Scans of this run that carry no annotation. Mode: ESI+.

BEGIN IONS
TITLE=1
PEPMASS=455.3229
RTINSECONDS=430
447.3307 100
446.8291 92
449.3081 72
449.8109 34
348.7194 23
438.8152 14
435.3610 14
221.1360 13
448.3273 12
351.1925 12
177.1102 12
340.2067 11
439.3159 11
447.8271 11
141.1123 11
325.2861 11
438.3213 11
286.2827 10
END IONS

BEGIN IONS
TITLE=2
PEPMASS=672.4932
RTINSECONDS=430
459.2784 100
460.2781 30
133.0829 23
315.1081 13
177.1073 11
265.1569 11
461.2850 10
322.9543 8
449.3131 8
134.0875 8
233.9697 8
567.3347 8
159.1168 7
597.4880 7
474.2270 7
149.0515 7
312.2121 7
391.2543 7
END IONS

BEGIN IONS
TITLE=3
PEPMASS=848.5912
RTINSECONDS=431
831.6046 100
832.6103 55
133.0849 37
177.1090 26
285.2761 26
265.1634 16
329.3066 16
353.2159 16
149.0612 15
231.1680 15
441.2722 15
443.4741 14
680.5197 13
233.1704 13
249.1678 13
431.2874 13
135.1134 12
612.4806 12
END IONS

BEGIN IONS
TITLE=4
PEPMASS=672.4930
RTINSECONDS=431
459.2800 100
460.2782 33
221.1384 23
655.5037 18
669.4443 17
177.1080 16
603.3873 13
460.3752 12
587.2197 12
163.0761 11
195.1266 11
258.8604 11
309.1907 11
547.7264 11
656.4939 11
670.4385 11
160.9931 10
183.0741 10
END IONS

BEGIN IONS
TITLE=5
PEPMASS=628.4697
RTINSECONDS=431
415.2521 100
611.4760 13
416.2491 12
177.1078 11
133.0835 9
257.2539 8
215.1387 8
327.1989 7
612.4825 6
262.9903 6
371.2366 6
131.1068 5
299.0672 5
346.1625 5
557.4521 5
626.4197 5
287.2017 5
501.0804 5
END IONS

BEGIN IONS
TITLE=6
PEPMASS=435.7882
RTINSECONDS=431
427.2939 100
424.8148 44
329.1879 33
425.3125 25
254.1383 17
427.7959 16
425.8187 14
318.1947 13
421.3493 13
221.1363 11
327.7631 10
433.3336 10
102.0649 9
273.1985 9
352.7594 9
413.2702 9
425.8586 9
127.1397 9
END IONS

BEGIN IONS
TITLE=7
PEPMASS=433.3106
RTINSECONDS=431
427.2939 100
424.8174 46
427.7953 37
329.1828 23
365.1327 22
210.1148 21
333.1772 16
133.0821 14
425.3116 14
431.1636 13
276.2169 12
325.1910 12
413.7685 11
413.2672 11
416.8072 11
418.3388 11
428.2884 11
431.6797 11
END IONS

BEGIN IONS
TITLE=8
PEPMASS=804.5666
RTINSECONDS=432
787.5743 100
788.5834 47
177.1122 26
133.0845 25
329.3022 23
309.1906 22
285.2757 17
161.1168 16
789.5869 15
89.0567 14
221.1385 13
487.2079 11
109.1017 10
591.3602 10
802.4868 10
365.1352 9
99.1139 9
117.0884 9
END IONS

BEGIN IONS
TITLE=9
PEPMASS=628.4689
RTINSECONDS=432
415.2519 100
416.2526 18
133.0832 13
611.4661 7
417.2457 6
411.3686 6
337.1024 5
327.2055 5
462.2500 5
198.1376 5
289.1221 5
371.2207 4
626.4911 4
179.1224 4
405.6517 4
161.1117 4
282.0631 4
306.0841 4
END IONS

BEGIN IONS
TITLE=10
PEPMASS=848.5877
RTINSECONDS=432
832.5892 100
133.0833 95
831.6242 81
765.5325 79
398.2339 60
449.2709 60
602.1331 60
565.2386 57
177.1165 55
346.2477 55
500.9960 52
809.6119 52
205.1388 48
309.1842 48
579.2065 48
589.4785 48
845.5065 48
205.0847 45
END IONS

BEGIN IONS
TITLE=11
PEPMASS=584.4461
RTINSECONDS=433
371.2251 100
372.2267 16
133.0844 14
567.4420 8
373.2356 7
177.1096 5
221.1423 5
265.1599 5
327.1981 4
199.1997 4
243.2283 4
283.1723 4
93.0691 3
173.1175 3
242.0763 3
267.1465 3
301.2718 3
412.2050 3
END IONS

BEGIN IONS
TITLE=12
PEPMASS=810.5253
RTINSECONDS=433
806.6145 100
171.1117 29
101.0591 27
117.0669 26
261.2104 26
219.1495 25
493.2827 25
502.3675 25
753.7949 25
284.0969 24
286.2860 24
304.2573 24
211.1565 23
577.2798 23
780.3569 23
807.6182 23
184.0681 22
330.1215 22
END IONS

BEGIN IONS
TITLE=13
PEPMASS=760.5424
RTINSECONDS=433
743.5496 100
744.5497 45
133.0843 41
285.2787 40
221.1380 19
117.0884 19
177.1087 18
309.1909 16
441.2690 16
329.3038 15
547.3287 14
106.0643 13
385.3035 13
505.4114 13
745.5572 12
89.0549 11
415.1976 11
163.0811 11
END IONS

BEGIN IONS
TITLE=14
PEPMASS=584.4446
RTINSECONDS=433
371.2259 100
372.2292 26
133.0836 14
567.4421 7
327.2038 6
177.1100 5
265.1559 5
353.2220 4
221.1379 4
283.1706 3
373.2260 3
568.4514 3
365.1557 3
178.1181 3
235.2884 3
310.1849 3
320.8818 3
200.9799 3
END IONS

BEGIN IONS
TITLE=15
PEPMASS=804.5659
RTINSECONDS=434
787.5756 100
789.6374 59
351.6888 54
749.5490 54
493.1814 52
366.1313 50
437.1000 50
665.2651 50
677.4584 50
553.2592 48
177.1052 46
255.0457 46
261.1096 46
338.1019 46
504.2946 46
337.1004 43
424.8420 43
616.0041 43
END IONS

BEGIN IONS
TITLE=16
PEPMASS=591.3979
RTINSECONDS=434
411.3603 100
589.4266 37
412.3629 35
429.3701 16
430.3707 7
413.3607 6
107.0836 4
133.0971 4
107.0479 3
163.1496 3
173.1280 3
123.1124 3
327.2057 2
183.1199 2
411.4357 2
393.3487 2
455.1180 2
237.1278 2
END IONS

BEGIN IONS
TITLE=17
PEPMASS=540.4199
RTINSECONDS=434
327.1994 100
328.2024 14
177.1106 11
523.4173 8
133.0852 7
221.1400 5
239.1547 4
524.4227 3
283.1703 3
383.2857 3
329.1961 3
261.1816 2
351.7634 2
510.0211 2
131.1046 2
439.3683 2
399.2544 2
134.0882 2
END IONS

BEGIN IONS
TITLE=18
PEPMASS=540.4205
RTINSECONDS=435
327.1996 100
328.2012 21
523.4191 11
133.0826 8
221.1371 6
177.1132 6
285.1268 4
287.2569 4
309.1909 4
239.1446 3
135.1002 2
316.1874 2
137.0948 2
155.1771 2
179.1146 2
480.4692 2
538.4265 2
125.0925 2
END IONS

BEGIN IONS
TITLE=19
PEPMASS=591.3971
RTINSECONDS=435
411.3594 100
412.3628 31
429.3711 15
589.4299 10
413.3639 8
430.3713 6
107.0479 6
199.1455 5
123.1146 3
230.1537 3
135.1163 3
431.3770 3
107.0875 3
117.0691 2
149.1317 2
214.1690 2
401.2751 2
101.0472 2
END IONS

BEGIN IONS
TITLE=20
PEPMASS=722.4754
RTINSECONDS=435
718.5609 100
598.2028 28
719.5620 25
267.1759 24
520.9631 24
272.1941 23
177.1086 23
201.1407 23
356.2148 23
565.2769 22
331.3098 21
427.3661 21
438.1982 21
484.0406 21
636.2714 21
163.0786 20
421.1987 20
111.0396 19
END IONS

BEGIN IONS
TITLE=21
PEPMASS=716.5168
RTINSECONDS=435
699.5229 100
700.5301 66
133.0832 43
309.1897 33
177.1104 32
161.1143 22
503.3031 21
221.1360 20
285.2771 20
337.1015 20
329.3018 18
267.1857 16
586.3774 14
701.5292 14
89.0595 13
241.2522 13
365.1381 13
267.9727 12
END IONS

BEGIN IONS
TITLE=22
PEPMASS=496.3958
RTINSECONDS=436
283.1727 100
284.1754 18
133.0840 8
177.1107 4
178.1173 4
479.4023 4
105.0335 4
435.1528 3
419.3401 2
239.1463 2
283.9095 2
411.7533 2
302.2839 2
285.1748 2
155.1782 2
222.1413 2
387.2574 2
483.3497 2
END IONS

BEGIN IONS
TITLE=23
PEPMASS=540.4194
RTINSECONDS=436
327.1996 100
328.2048 23
177.1093 9
507.4998 8
221.1360 7
283.1729 7
337.0991 7
523.4191 7
309.1853 7
97.0661 6
272.8604 6
237.1769 5
243.1851 5
279.2322 5
133.0847 5
328.2675 5
334.2852 5
261.1078 4
END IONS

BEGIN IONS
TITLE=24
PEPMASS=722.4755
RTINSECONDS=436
365.1406 100
409.2115 52
701.5296 50
241.0227 44
305.1806 44
415.8137 44
719.5576 44
308.1574 42
347.7293 42
519.3307 42
688.5048 40
691.4427 40
172.0885 38
300.3031 37
337.1079 37
398.0358 37
647.4281 37
649.7725 37
END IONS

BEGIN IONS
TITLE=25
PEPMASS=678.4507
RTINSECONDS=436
365.1332 100
337.1027 53
366.1363 17
338.1052 11
674.5298 6
675.5283 5
367.1386 5
676.4343 3
654.9775 3
280.9291 3
165.1263 3
207.1313 3
337.1704 3
339.1122 3
433.8888 3
657.5240 3
286.2761 2
320.2376 2
END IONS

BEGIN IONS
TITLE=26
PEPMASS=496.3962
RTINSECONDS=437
283.1731 100
284.1753 18
479.3908 13
285.1713 9
177.1110 7
175.8488 5
291.7277 5
315.1735 4
133.0851 4
173.1646 4
283.2766 4
488.2575 4
178.1128 4
458.0238 4
155.1048 4
203.1787 4
221.1390 4
229.1202 4
END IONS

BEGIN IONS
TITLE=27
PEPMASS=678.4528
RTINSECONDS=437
365.1338 100
337.1028 53
366.1370 23
338.1047 18
675.5310 8
339.1067 6
164.0779 5
657.4984 4
135.1163 4
107.0823 3
245.1422 3
565.4279 3
123.9388 3
149.0540 3
251.1742 3
676.4785 3
106.0336 3
185.0919 3
END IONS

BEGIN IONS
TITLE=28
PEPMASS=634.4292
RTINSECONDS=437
365.1342 100
631.5027 93
337.1057 70
630.4938 51
287.8019 49
330.2986 49
179.1182 47
632.3325 44
141.1067 40
284.1506 40
338.1202 40
149.0904 39
613.4802 39
369.2436 37
434.2574 37
564.2514 37
601.4114 37
125.0435 35
END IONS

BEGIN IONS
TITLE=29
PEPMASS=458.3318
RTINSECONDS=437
421.3480 100
439.3610 92
455.3604 77
223.1499 74
251.1490 69
311.1241 69
116.0881 67
193.1295 67
456.3395 64
153.0859 62
177.1060 62
227.1383 59
265.1842 59
296.2376 59
118.0909 56
358.7746 56
209.1276 54
423.3435 54
END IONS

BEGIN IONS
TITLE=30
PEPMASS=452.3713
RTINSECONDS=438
239.1473 100
133.0846 16
240.1501 15
370.2963 11
435.3640 9
369.2924 7
123.0838 6
195.1185 6
221.1645 6
195.9220 5
80.0437 5
301.1789 5
113.0958 4
177.1121 4
178.1129 4
218.1061 4
112.0875 4
127.0368 4
END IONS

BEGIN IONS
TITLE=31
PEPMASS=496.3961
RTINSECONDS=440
479.3918 100
283.1721 49
480.3936 48
133.0842 19
285.2764 18
177.1100 15
330.3036 8
178.1162 6
221.1371 6
482.4087 6
481.4054 6
284.1732 6
195.1178 5
239.1456 5
112.1148 5
265.1622 4
286.2745 4
329.3011 4
END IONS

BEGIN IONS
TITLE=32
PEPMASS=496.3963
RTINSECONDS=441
479.3923 100
480.3960 41
283.1734 26
133.0847 19
177.1101 15
329.3008 12
285.2769 11
481.3942 5
284.1784 5
265.1622 4
435.3621 4
221.1347 4
195.1194 4
286.2813 4
241.2496 3
197.2245 3
134.0857 3
239.1459 3
END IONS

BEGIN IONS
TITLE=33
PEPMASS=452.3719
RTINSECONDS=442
435.3667 100
239.1468 35
436.3693 23
133.0833 18
177.1115 12
285.2776 10
329.3060 10
240.1512 7
437.3776 6
413.3820 6
221.1374 5
222.1392 5
151.0943 4
141.1624 4
197.2235 3
391.3428 3
111.1150 3
117.0884 3
END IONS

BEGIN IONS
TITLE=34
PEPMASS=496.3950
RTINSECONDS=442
479.3917 100
133.0848 28
480.3969 21
285.2733 18
283.1744 16
329.3004 14
155.1791 13
247.1679 13
239.1468 12
177.1058 11
435.3696 11
481.4110 9
175.1298 8
243.2372 8
442.7339 8
486.8003 8
117.0885 8
264.8154 8
END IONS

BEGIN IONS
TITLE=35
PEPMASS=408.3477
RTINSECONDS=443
391.3398 100
195.1210 73
392.3435 33
133.0849 17
177.1095 9
285.2788 8
393.3449 8
151.0958 6
196.1228 5
197.1244 5
141.1674 4
176.9341 4
111.1143 3
135.1141 3
152.0988 3
265.0743 3
391.2349 3
134.0888 3
END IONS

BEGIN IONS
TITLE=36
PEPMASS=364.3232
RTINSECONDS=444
151.0954 100
347.3146 48
133.0848 20
243.0967 17
348.3167 12
127.1482 8
252.9293 7
124.1182 7
155.1852 6
97.0975 6
341.8265 6
152.1017 6
153.1008 6
165.0730 6
258.8639 6
244.0959 5
251.1555 5
111.1150 5
END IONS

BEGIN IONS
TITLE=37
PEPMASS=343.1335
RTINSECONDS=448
163.0728 100
105.0321 32
164.0763 30
241.2359 6
258.8703 6
285.8895 6
327.0764 5
106.0392 5
341.2551 5
END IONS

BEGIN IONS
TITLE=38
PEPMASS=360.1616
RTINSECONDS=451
163.0737 100
105.0316 34
164.0780 14
106.0354 4
309.1950 3
323.1689 3
311.2014 3
298.8888 3
111.1129 3
297.2755 3
END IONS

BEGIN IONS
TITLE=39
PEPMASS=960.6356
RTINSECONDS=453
309.2744 100
310.2830 46
957.6459 21
943.6534 18
135.1134 17
636.3268 16
241.1988 15
311.2800 14
470.3172 14
549.1985 14
193.0993 13
337.0958 13
648.0204 13
251.1208 13
405.2878 13
429.3167 13
217.1119 12
255.0840 12
END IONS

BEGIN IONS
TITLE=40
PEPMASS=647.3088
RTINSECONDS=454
337.1037 100
527.3828 15
338.1029 11
149.0565 8
441.3336 8
309.1530 7
327.1340 6
136.0841 6
307.2264 6
109.0603 6
124.0784 6
237.0759 6
265.1084 6
399.3977 6
225.1592 5
247.0136 5
255.1571 5
368.2474 5
END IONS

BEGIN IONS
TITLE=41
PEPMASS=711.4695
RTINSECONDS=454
365.1337 100
366.1373 60
367.1386 20
127.1489 11
708.4346 11
124.0806 9
166.0909 9
697.5440 9
102.0650 9
378.2338 9
550.3173 9
708.4900 9
553.3063 8
134.0876 8
228.1284 8
303.1316 8
337.0926 8
365.8097 8
END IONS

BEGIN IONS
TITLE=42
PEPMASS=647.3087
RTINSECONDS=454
337.1028 100
528.3904 10
338.1015 8
527.3924 8
365.1337 7
151.0291 6
146.0955 6
287.1468 6
435.2997 6
149.0589 5
283.1161 5
265.1099 5
567.4436 5
185.9965 4
195.0592 4
319.1854 4
213.1693 4
240.0916 4
END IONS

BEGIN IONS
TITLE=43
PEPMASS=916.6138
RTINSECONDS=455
309.2776 100
789.9891 85
677.9761 58
565.9626 34
321.9247 30
247.9307 27
451.9431 18
545.9534 18
675.9682 18
310.2782 17
341.9308 16
523.9579 14
433.9506 13
229.9118 12
250.9129 12
431.9491 12
441.9958 11
566.9392 11
END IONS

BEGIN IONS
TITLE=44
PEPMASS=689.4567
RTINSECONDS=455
686.5438 100
589.4267 71
687.5452 60
552.8994 46
133.0857 45
365.1272 45
687.4777 39
265.0128 29
590.4362 29
215.1653 28
301.8970 28
360.1997 28
381.1237 26
547.2479 26
223.9288 25
423.1964 25
127.1489 24
225.8847 24
END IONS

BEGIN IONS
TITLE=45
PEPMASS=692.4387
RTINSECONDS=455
689.4851 100
689.9904 79
690.4884 18
365.1351 14
299.7315 13
111.0752 13
243.1095 12
657.3531 11
541.3757 10
205.1190 10
313.2706 10
195.1491 10
284.1474 10
347.2142 10
414.8535 10
682.9759 10
465.2646 9
621.3403 9
END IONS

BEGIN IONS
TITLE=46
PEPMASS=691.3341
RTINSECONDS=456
571.4175 100
572.4190 98
680.9764 55
689.4940 47
232.1306 39
683.4570 39
142.9323 31
365.1372 31
590.4263 29
124.0762 28
265.0979 27
339.9507 25
243.1511 25
181.0864 24
320.1808 24
683.9947 24
111.1171 23
266.1793 22
END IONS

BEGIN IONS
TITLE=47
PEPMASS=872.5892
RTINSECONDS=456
309.2758 100
310.2770 32
311.2813 13
335.1001 11
856.6023 10
367.1456 10
151.1464 9
573.3652 9
155.1024 9
196.0639 8
215.2353 8
256.2698 8
121.0979 8
251.2153 8
453.3767 8
95.0814 8
135.1187 8
277.1300 8
END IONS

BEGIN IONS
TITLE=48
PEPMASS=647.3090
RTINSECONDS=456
337.1006 100
338.1010 18
177.1060 18
528.3868 11
637.4356 11
567.4454 10
323.6623 10
315.1208 9
567.3730 9
131.0022 8
194.1616 8
303.1592 8
307.1478 8
549.0494 8
97.0995 8
161.1119 8
221.1409 8
397.2985 8
END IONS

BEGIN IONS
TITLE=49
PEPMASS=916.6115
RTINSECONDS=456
677.9760 100
789.9858 80
565.9609 51
321.9233 38
341.9286 29
250.9078 22
453.9496 22
655.9690 19
342.9117 16
310.2814 15
657.9852 15
309.2733 14
769.9915 14
320.9105 13
340.9226 13
545.9487 13
454.9309 12
678.9522 12
END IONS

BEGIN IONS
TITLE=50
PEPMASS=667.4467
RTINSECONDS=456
589.4283 100
584.4725 69
133.0853 30
590.4319 27
585.4728 22
665.4361 18
177.1073 15
567.4453 14
337.0963 13
659.4702 13
333.1906 13
419.2181 11
586.4681 10
366.1349 9
659.9741 9
495.2723 9
102.0670 8
115.0729 8
END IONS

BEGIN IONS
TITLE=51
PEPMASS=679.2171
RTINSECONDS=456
365.1330 100
337.1031 63
366.1371 26
338.1035 15
677.4606 4
675.5001 3
676.5073 3
339.1072 3
220.1752 3
274.9466 3
365.2433 2
227.1205 2
416.3735 2
239.1437 2
399.2246 2
499.1869 2
109.0998 2
367.1325 2
END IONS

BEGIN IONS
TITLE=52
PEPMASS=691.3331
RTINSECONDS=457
571.4155 100
572.4230 37
287.1478 22
381.1095 22
574.4276 21
293.2342 19
243.1232 18
309.1252 18
365.3004 18
571.0731 18
611.4642 18
213.1573 17
587.4109 17
329.1508 17
591.4467 17
573.4324 16
197.0619 15
204.0101 15
END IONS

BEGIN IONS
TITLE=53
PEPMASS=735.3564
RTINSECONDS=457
615.4424 100
634.4568 45
616.4424 37
239.0832 30
142.9312 16
309.1295 13
571.4170 13
396.2809 12
632.4311 12
265.1037 11
631.4453 11
146.9089 11
211.1683 11
375.1970 11
454.2705 11
149.0202 11
185.0731 11
219.1204 11
END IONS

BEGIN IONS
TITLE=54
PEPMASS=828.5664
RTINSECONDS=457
309.2761 100
310.2787 23
365.1333 10
812.5793 10
825.4637 10
811.5797 9
826.4088 9
824.4645 9
366.1483 8
737.4929 8
97.1015 7
121.0970 7
109.0624 7
313.2848 7
133.0904 6
137.0926 6
206.0370 6
345.1465 6
END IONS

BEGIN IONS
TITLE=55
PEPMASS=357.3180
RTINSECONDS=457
163.0737 100
105.0318 37
355.2749 20
321.3154 13
303.3078 10
153.1250 9
123.1147 9
237.2178 9
135.1141 8
209.1881 8
304.3141 8
139.1122 7
125.0948 7
181.1613 7
322.3178 6
255.2384 6
177.1664 6
157.1210 5
END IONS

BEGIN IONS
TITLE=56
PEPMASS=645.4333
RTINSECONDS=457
642.5048 100
133.0842 47
568.4453 45
595.3182 45
333.1687 44
637.9805 42
315.1209 40
643.5095 40
113.0600 38
237.1127 38
337.1013 38
144.0696 36
599.7067 33
406.3052 31
491.3732 31
198.0371 29
221.1369 29
297.2345 28
END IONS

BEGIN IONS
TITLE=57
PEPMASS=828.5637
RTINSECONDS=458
309.2762 100
310.2786 37
811.5898 33
825.9647 31
812.5712 30
825.4536 30
824.4456 29
99.0428 28
116.0689 28
811.5651 27
311.2401 26
337.1066 26
231.1952 25
791.3152 25
221.1351 24
399.2389 24
197.1987 23
266.1696 23
END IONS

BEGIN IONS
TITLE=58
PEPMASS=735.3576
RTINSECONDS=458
635.4639 100
615.4410 68
634.4541 67
616.4493 66
309.2720 29
731.5414 27
265.0973 25
125.9992 21
636.4670 21
733.4463 20
261.1382 20
655.4900 19
299.9899 18
633.4510 18
616.4045 17
399.2469 17
657.4917 17
367.2029 16
END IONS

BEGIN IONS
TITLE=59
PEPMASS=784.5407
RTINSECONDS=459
309.2762 100
310.2750 20
781.4210 14
767.5370 11
782.4304 9
768.5775 8
543.3205 8
243.2348 7
250.1357 7
137.0623 6
224.1312 6
145.0665 6
327.1520 6
399.2746 6
219.1322 6
293.2138 6
317.9152 6
328.2209 6
END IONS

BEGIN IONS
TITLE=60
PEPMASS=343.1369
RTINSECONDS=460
163.0734 100
105.0308 50
164.0761 20
98.1170 8
307.3032 8
321.7481 8
221.1321 7
225.1539 7
295.1917 7
309.2055 7
341.2689 7
106.0400 6
185.1002 6
307.1912 6
135.0402 6
251.2280 6
298.1504 6
328.2281 6
END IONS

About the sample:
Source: Homo sapiens
Instrument: maXis
Material: skin swab
Data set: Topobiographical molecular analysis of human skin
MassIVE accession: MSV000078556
